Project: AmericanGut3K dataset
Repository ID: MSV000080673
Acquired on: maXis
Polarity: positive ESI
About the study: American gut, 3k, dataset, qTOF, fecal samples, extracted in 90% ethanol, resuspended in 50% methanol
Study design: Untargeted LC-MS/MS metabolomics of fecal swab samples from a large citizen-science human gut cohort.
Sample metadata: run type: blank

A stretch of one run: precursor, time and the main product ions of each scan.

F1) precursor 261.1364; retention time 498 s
121.0611 92
148.0856 100
188.0702 65
243.0836 78
259.2870 43

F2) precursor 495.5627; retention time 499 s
98.9840 81
116.9947 16
188.9075 12
230.0427 19
238.2509 21
267.1691 11
270.3186 14
285.1837 12
297.1851 18
377.2051 29
436.3571 24
447.4392 14
450.0750 18
493.3046 12
495.5648 100

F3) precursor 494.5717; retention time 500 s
98.9854 35
177.1112 6
199.1684 5
243.2858 6
265.0974 5
270.3139 7
293.8023 5
302.1316 6
363.1723 7
408.7513 5
435.3755 5
436.3637 7
479.1747 6
491.2886 5
491.5233 6
491.7906 6
492.6738 8
494.5645 100

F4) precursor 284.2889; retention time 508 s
110.9998 78
153.1210 100
226.1065 50
241.8624 81
250.8841 66
266.2822 69
267.1960 84

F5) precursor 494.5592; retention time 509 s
85.0997 7
98.9848 30
117.0042 4
127.1493 5
158.9673 6
174.0437 5
267.1669 4
285.2890 7
385.9757 5
399.0493 7
435.2908 7
435.3650 11
437.2098 6
438.1040 7
440.8511 6
492.1366 9
492.4795 4
494.5614 100

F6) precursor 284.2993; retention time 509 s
111.1163 95
223.2039 95
233.9129 100
244.2243 95

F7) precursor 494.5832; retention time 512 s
98.9845 100
116.9913 21
119.0868 23
151.0771 22
157.1201 14
185.0714 17
202.1089 26
205.1056 27
238.1131 14
261.1677 25
267.1588 14
269.2944 22
291.2002 19
399.0068 17
454.3479 14
459.7992 15
491.5038 18
492.5632 36

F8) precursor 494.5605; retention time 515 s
95.0880 7
98.9852 31
151.0176 6
157.1238 8
170.0835 6
239.1407 5
242.2868 6
267.1707 6
269.0431 5
357.1556 7
391.2956 6
435.3650 10
475.3967 6
491.3164 5
492.3610 5
492.5280 8
492.9124 7
494.5631 100

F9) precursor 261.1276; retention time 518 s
159.1240 7
231.0123 5
261.1315 100

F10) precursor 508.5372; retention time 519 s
87.0425 1
117.0902 1
147.0993 1
158.9756 1
163.1513 1
187.1633 2
240.9907 1
255.2937 2
256.2643 11
257.2648 2
283.2610 1
284.2886 1
421.2364 1
469.4724 2
505.3297 2
505.3941 1
505.5117 2
508.5429 100

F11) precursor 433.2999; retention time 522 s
98.9837 100
116.9953 12
119.0883 3
162.1322 2
167.0697 3
197.0129 4
198.9894 2
213.0084 3
214.9906 2
221.1196 2
221.1398 3
229.0027 2
230.0024 2
236.0191 2
349.2211 2
431.2591 4
431.3456 4
433.2989 10

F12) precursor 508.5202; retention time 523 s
85.1048 24
89.0627 29
123.1103 13
133.0854 13
196.2038 17
200.2050 14
227.1369 17
247.2352 15
256.2713 29
269.0096 15
282.2769 22
284.2945 100
285.3011 16
437.1989 16
473.7883 17
505.4381 15
506.3029 27
506.3534 15

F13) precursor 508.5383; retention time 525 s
83.0850 12
99.0835 26
154.1636 22
222.1409 19
244.2272 23
256.2636 100
257.2652 17
270.3106 14
283.2330 15
284.2934 30
302.3119 14
326.3518 18
384.0688 12
404.0487 18
454.3986 16
491.3929 12
506.3257 12
506.3608 15

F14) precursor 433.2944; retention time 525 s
98.9839 100
111.1186 2
116.9939 7
165.0916 2
167.0686 2
179.0015 4
194.9954 3
196.9729 2
197.0092 3
229.0001 8
249.0723 3
267.0881 2
267.1746 4
285.1032 2
299.1212 2
433.3007 10

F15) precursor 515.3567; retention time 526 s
111.1142 10
135.0844 9
177.0888 9
190.8984 7
256.2704 8
291.8195 7
361.3990 9
427.2843 8
447.0386 8
487.3363 9
498.7507 10
512.3807 7
512.4946 17
513.0319 7
513.1428 7
513.3380 8
513.5121 15
515.3567 100

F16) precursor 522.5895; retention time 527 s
125.1297 26
165.1114 26
168.0468 34
190.9001 100
191.8973 45
210.9042 20
270.3148 55
394.9131 20
415.0292 29
430.8309 21
461.0363 38
478.7844 22
505.4511 19
509.3941 44
519.3760 20
520.4392 29
520.5866 67

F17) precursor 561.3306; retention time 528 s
91.9811 13
117.0912 10
150.0967 6
160.0993 9
162.9089 6
181.1228 7
282.2776 19
283.2668 6
310.3032 8
330.2561 8
367.2676 7
399.2081 7
470.8793 10
501.7073 9
521.6332 7
541.4098 7
559.3809 100
561.3320 46

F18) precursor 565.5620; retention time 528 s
99.0818 9
160.1228 9
177.9953 8
184.0724 10
272.2195 8
281.2901 10
282.2786 70
283.2805 14
309.3318 20
310.3094 60
311.2932 15
311.3083 16
341.1151 10
397.8643 8
548.9981 13
562.3202 18
563.3777 14
565.5660 100

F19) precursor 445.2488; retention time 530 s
151.0736 5
151.1139 9
152.0734 5
227.0786 9
277.1159 12
344.2148 13
359.0193 7
372.1534 12
385.3389 7
399.2354 18
402.9258 8
429.1044 14
429.3676 11
430.0981 6
443.2467 25
443.3323 50
445.2440 100

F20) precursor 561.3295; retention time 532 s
81.0723 10
101.0585 9
105.0473 9
111.0437 10
117.0905 8
124.0850 12
233.1776 8
281.2986 10
282.2791 100
290.2105 9
291.2166 9
309.3290 10
310.3091 59
311.3055 10
327.3380 19
558.3690 10
559.3841 74
561.3228 56

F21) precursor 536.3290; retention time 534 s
81.0305 11
87.0417 17
145.1219 13
159.0704 18
184.8864 16
250.1919 12
282.2751 100
283.2789 16
300.3123 12
309.1042 13
355.0706 11
359.9632 12
365.1230 15
365.1677 14
434.3186 11
478.3027 12
533.3655 13
534.5582 27

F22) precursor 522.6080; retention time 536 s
87.0421 8
142.0737 3
151.0404 4
190.9010 7
225.0708 4
243.1149 4
270.3070 3
271.1226 3
283.0386 3
323.7484 5
345.2071 4
358.8046 4
396.3536 4
468.1200 3
483.7082 6
496.8394 3
520.5091 4
522.6005 100

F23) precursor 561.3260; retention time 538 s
117.0899 6
124.0903 3
190.9006 4
262.1859 3
281.2715 4
281.2985 12
282.2795 88
283.2837 10
299.3044 16
309.3242 17
310.3111 100
311.3095 3
327.3330 5
452.7386 3
534.9271 2
558.3779 3
559.3763 22
561.3278 18

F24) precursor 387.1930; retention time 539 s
85.0994 13
109.0968 17
189.1681 11
190.9019 16
215.1009 20
223.0668 18
329.0027 11
329.3196 26
330.3228 15
331.3328 13
339.3468 34
341.1806 15
343.1864 13
349.3806 12
371.2350 12
384.4507 10
385.2565 100
385.3325 11

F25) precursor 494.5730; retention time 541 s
86.0928 4
98.9843 31
99.0775 5
116.9786 6
143.0844 5
163.0950 5
175.1494 5
187.0399 4
205.8397 5
227.1869 6
267.1764 8
301.1720 6
312.8231 6
345.8258 5
372.1941 5
435.3645 5
475.2320 5
494.5658 100

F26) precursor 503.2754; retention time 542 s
118.0785 15
137.0663 10
139.1551 13
187.1478 10
205.1942 14
210.1453 8
233.1682 13
292.2657 10
310.2762 11
319.1457 9
360.9381 10
457.2657 9
462.8716 9
501.3389 16
501.3797 11
501.4800 10
501.5188 7
503.2803 100

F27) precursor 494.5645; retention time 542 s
87.0479 4
89.0617 6
98.9852 20
205.2018 8
267.1759 11
317.1671 5
325.0804 3
379.3465 3
435.3496 4
436.3629 4
457.3333 3
476.3057 4
477.3360 3
479.1136 5
491.4428 4
492.5510 5
494.5702 100

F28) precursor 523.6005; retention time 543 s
130.0444 13
190.8994 25
195.1205 14
199.1654 14
209.8984 13
227.1968 10
269.2698 10
285.0122 10
290.8190 10
299.0784 9
300.0536 10
301.3100 9
333.2426 10
335.2113 9
483.9243 10
521.3144 11
521.5851 15
523.5988 100

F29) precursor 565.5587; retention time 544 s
281.2941 18
282.2784 100
283.2848 16
284.2858 3
299.3049 26
300.3120 5
309.3253 19
310.3110 96
311.3137 22
327.3368 21
328.3440 5
329.3364 2
563.3378 2
563.3743 2

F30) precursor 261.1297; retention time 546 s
206.1125 5
231.0295 5
261.1302 100

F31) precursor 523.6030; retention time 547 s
139.0981 11
159.1457 9
160.0746 7
173.1177 10
186.1854 7
190.8997 18
208.9024 8
224.0601 10
225.0404 16
267.2716 8
422.4700 8
442.1236 10
465.3823 8
520.5458 8
520.5730 12
521.2995 10
521.5680 9
523.6035 100

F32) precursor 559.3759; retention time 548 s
87.0427 100
90.9792 58
124.0849 68
125.0704 44
143.1107 24
149.0971 29
151.0791 32
157.1246 31
203.1296 36
229.0030 26
281.2971 25
282.2743 56
327.0806 24
382.2533 26
416.2529 26
556.3697 61
556.5497 23
557.5268 51

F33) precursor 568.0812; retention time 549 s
176.1334 2
281.2628 2
281.2950 16
282.2791 98
283.2816 20
284.2847 4
299.3031 18
300.3092 5
309.3283 12
310.3092 100
311.3166 19
312.3277 3
327.3367 20
328.3416 5
565.4951 2
565.5682 65
565.6315 2
566.5686 31

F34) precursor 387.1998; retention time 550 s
85.0424 8
109.0672 5
210.0144 6
299.0602 9
311.0482 4
339.3492 17
341.1947 5
371.2224 4
373.3598 4
385.2543 34
387.1975 100

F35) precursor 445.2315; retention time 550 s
165.0742 10
195.0982 16
213.0731 11
224.0705 16
299.0845 14
329.1491 17
345.1795 10
351.3047 9
385.3434 10
399.2373 9
426.3888 13
433.1458 16
443.2999 79
443.3300 100

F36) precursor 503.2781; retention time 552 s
83.0840 8
87.0425 16
108.0661 11
115.0800 12
203.1826 10
220.1301 10
234.1724 9
256.2684 10
264.8424 8
278.0150 11
446.3983 8
457.2774 15
458.2688 10
491.3143 12
500.4218 10
501.3403 20
501.3743 10
503.2784 100

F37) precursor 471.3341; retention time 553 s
121.1015 5
124.0814 4
171.0565 4
171.1347 3
200.1956 4
229.1003 5
303.1927 3
303.8303 5
320.8744 5
332.9587 4
367.3457 4
411.3410 3
441.6678 5
465.0788 5
468.4873 5
468.5410 6
469.2881 4
471.3286 100

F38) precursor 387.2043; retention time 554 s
82.9415 7
136.0880 10
152.0351 11
162.0789 7
207.0265 10
215.2440 9
221.1403 11
225.0401 6
241.1198 10
284.1574 10
299.0658 8
322.3225 13
339.3495 13
341.1575 7
341.1874 12
385.2554 73
385.2966 26
387.1987 100

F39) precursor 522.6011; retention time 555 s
82.0633 5
148.1494 4
190.9051 9
201.0820 3
208.0584 3
225.0471 3
235.1641 3
270.3129 3
290.8447 4
297.0847 4
327.2121 3
340.0341 5
356.8164 4
442.2959 3
496.8300 4
519.3729 4
520.5712 5
522.5952 100

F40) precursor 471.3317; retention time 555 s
89.0588 8
133.1003 10
175.0742 6
192.9010 8
256.2581 5
273.2475 8
305.9346 8
410.4347 9
464.9386 5
469.3298 7
469.3617 9
471.3317 100

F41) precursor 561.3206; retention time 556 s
88.0491 7
124.0896 7
130.1593 6
267.1777 8
281.2904 15
282.2771 93
283.2877 5
291.2334 8
299.3072 16
309.3152 17
310.0355 8
310.3112 100
327.3349 13
397.1996 7
515.3193 16
559.2838 6
559.3809 53
559.5215 17

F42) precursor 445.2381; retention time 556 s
135.1186 8
139.0729 7
151.0746 8
164.9032 5
203.1774 15
221.1273 5
226.1657 10
251.1229 6
341.1923 5
399.2464 7
400.2440 15
409.3329 5
429.0906 13
443.1484 9
443.2735 11
443.3031 19
443.3397 69
445.2408 100

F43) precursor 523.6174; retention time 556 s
145.0780 12
177.1122 15
190.9019 100
191.8978 15
208.9146 23
222.1180 12
276.1504 12
307.0740 10
357.1521 15
358.8193 14
364.1249 11
381.2994 14
471.2743 16
479.3195 11
505.4044 11
513.8694 11
520.3130 11
520.5136 18

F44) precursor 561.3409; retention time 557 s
117.0886 6
124.0858 12
125.0922 7
190.9001 7
227.1794 6
246.1672 7
281.2928 10
282.2397 6
282.2804 85
299.3025 13
310.3094 100
320.3154 6
327.3333 9
515.3348 7
559.3069 7
559.3812 69
559.4885 6
559.5356 9

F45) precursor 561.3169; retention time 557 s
97.9491 6
120.9929 5
133.0871 4
281.2911 12
282.2494 5
282.2805 65
299.2509 5
299.3066 10
309.1948 5
309.3291 8
310.3088 52
327.3491 6
353.7964 4
515.3188 13
545.3602 4
557.4120 5
559.3798 100
559.5153 15

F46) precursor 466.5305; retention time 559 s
89.0561 9
97.1014 8
133.0891 11
177.1105 6
227.1950 7
264.1538 10
282.0610 6
283.1688 8
301.2733 7
337.1632 8
347.2182 6
388.1182 10
408.2484 7
422.3285 5
463.3516 7
464.3141 5
466.5352 100

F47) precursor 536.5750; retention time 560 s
111.1203 7
160.9212 5
198.9067 7
207.1052 6
223.0659 7
281.2941 7
282.2794 73
283.2853 22
284.2975 21
299.2607 5
371.1532 5
475.2945 7
479.0042 5
491.8202 5
533.3883 5
533.5341 5
534.5637 14
536.5802 100

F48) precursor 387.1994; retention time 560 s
80.9476 5
85.0703 8
167.1059 7
170.1546 8
178.1734 9
184.2093 7
269.2679 6
283.0957 4
284.1437 5
297.1679 7
304.9781 4
341.1895 14
371.2254 10
383.2594 6
385.1411 6
385.1771 11
385.2551 25
387.2005 100

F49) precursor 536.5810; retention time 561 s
81.0703 5
101.0765 8
206.8678 5
239.1531 4
281.2918 8
281.7079 5
282.2378 7
282.2812 54
284.2914 12
285.3018 4
299.3053 24
359.0461 4
477.2850 4
507.5808 5
531.9707 4
533.3790 4
534.5432 11
536.5746 100

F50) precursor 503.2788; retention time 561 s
129.0923 10
200.8549 12
213.1671 7
250.2379 9
337.2002 8
342.1896 7
361.3553 15
400.2339 7
403.6895 8
414.2542 6
445.4432 7
455.3421 7
457.1643 7
457.2855 8
461.3587 6
483.1751 9
501.3320 18
503.2823 100

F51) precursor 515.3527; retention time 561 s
82.9440 6
161.0799 5
169.9156 7
190.8999 6
228.2284 9
290.8250 4
353.2287 4
373.1863 4
477.4067 7
478.3086 5
482.2689 4
498.9677 6
501.5915 7
512.4957 7
512.5253 7
513.5172 5
515.3597 100

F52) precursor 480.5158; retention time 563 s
117.0896 5
123.1124 6
124.9396 6
177.1603 4
199.1680 8
227.1994 6
228.2321 16
228.2646 7
236.1341 6
254.2571 7
268.8971 6
291.0040 5
313.1715 7
351.2982 5
361.2563 7
439.1342 7
463.4104 6
480.5190 100

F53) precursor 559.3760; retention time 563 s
87.0433 6
90.9805 8
123.1032 7
124.0886 13
157.1261 5
261.1682 9
282.2822 6
294.2447 6
304.9694 7
311.2951 7
343.7636 5
393.1432 9
469.3293 7
515.3142 7
556.5179 6
557.3703 8
557.4016 9
559.3807 100

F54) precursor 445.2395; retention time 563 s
107.9664 4
135.1145 4
189.1251 7
194.0905 8
196.9744 9
237.0656 5
242.8551 8
266.1284 7
268.2591 4
276.0915 6
327.2095 8
398.1376 9
399.2226 10
400.2468 5
429.3472 5
443.2511 5
443.3346 55
445.2413 100

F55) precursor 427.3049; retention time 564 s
108.0895 9
111.1151 11
131.0733 9
133.0848 7
207.1413 10
223.1239 7
285.1278 8
317.2495 8
319.1360 7
336.3184 5
361.0446 8
408.3987 6
424.4825 10
425.2011 11
425.4791 6
427.3018 100

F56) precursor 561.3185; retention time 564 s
124.0882 13
153.8664 9
162.0980 9
163.1483 11
175.1335 13
215.1429 10
229.0012 11
282.2819 90
299.3144 11
310.3151 65
327.3358 20
371.0028 13
478.9853 11
513.3663 9
515.3246 12
550.7612 9
559.3809 100
559.5182 27

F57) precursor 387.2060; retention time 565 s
111.1162 14
185.1861 18
217.0878 16
339.3303 16
340.1717 16
341.1936 29
372.2336 14
385.2226 13
385.2571 100
385.3444 14

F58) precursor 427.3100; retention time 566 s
165.0766 65
175.1298 62
195.0620 95
203.1244 46
207.1183 73
253.8629 100
308.3000 78
319.2931 59
380.3034 70
399.2292 65
425.2040 70
425.3758 51

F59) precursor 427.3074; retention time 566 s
90.9756 9
101.0627 6
117.0935 6
141.0698 8
167.0455 6
175.0708 5
175.1346 6
283.8288 5
324.3173 8
333.0746 7
361.8235 6
384.0599 5
385.3483 5
407.3496 6
425.2499 7
425.2833 5
427.3033 100

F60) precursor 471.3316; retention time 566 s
116.9915 10
125.0941 8
142.9377 6
147.1141 10
247.1163 7
283.1599 8
301.1545 5
311.0482 7
311.2973 9
334.9721 7
355.2409 6
422.8534 4
429.2728 4
468.3880 4
469.4209 5
471.3310 100
